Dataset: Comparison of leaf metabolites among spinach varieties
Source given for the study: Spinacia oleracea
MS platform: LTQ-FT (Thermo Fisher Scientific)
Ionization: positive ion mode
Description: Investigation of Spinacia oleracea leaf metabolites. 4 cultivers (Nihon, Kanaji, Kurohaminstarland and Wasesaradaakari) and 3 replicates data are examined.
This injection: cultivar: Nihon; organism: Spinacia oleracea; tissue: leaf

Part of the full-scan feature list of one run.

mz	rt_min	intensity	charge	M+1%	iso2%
266.232	42.66	2.8e4	-	-	-
142.097	42.66	2.1e4	-	-	-
852.806	42.66	1.6e4	-	-	-
477.299	42.66	9.2e3	-	-	-
394.331	42.70	1.2e4	-	-	-
235.183	42.73	4.8e3	-	-	-
249.206	42.76	1.4e4	-	-	-
612.208	42.76	1.1e4	-	-	-
236.179	42.76	4.3e3	-	-	-
304.641	42.80	1.1e4	-	-	-
777.510	42.80	7.9e3	-	-	-
811.378	42.80	7.1e3	-	-	-
488.773	42.83	3.4e4	-	-	-
327.271	42.83	8.4e3	-	-	-
142.097	42.87	2.1e4	-	-	-
188.019	42.87	7.4e3	-	-	-
956.647	42.87	6.2e3	-	-	-
380.025	42.87	6.0e3	-	-	-
843.455	42.90	2.1e4	-	-	-
958.069	42.90	1.3e4	-	-	-
613.444	42.90	7.5e3	-	-	-
306.737	42.90	6.2e3	-	-	-
959.571	42.93	1.9e4	-	-	-
378.028	42.93	1.4e4	-	-	-
393.302	42.93	1.3e4	-	-	-
1278.707	42.93	1.2e4	2	145	-
376.031	42.97	2.3e4	-	-	-
762.592	43.00	1.4e4	-	-	-
188.019	43.00	1.3e4	-	-	-
468.796	43.00	6.8e3	-	-	-
142.097	43.03	2.2e4	-	-	-
758.529	43.03	1.5e4	-	-	-
1021.543	43.03	1.2e4	-	-	-
949.578	43.03	1.1e4	-	-	-
810.433	43.03	9.1e3	-	-	-
578.303	43.03	8.9e3	-	-	-
853.141	43.07	2.5e4	-	-	-
1118.659	43.07	6.5e3	-	-	-
480.283	43.13	1.6e4	-	-	-
477.320	43.17	7.2e3	-	-	-
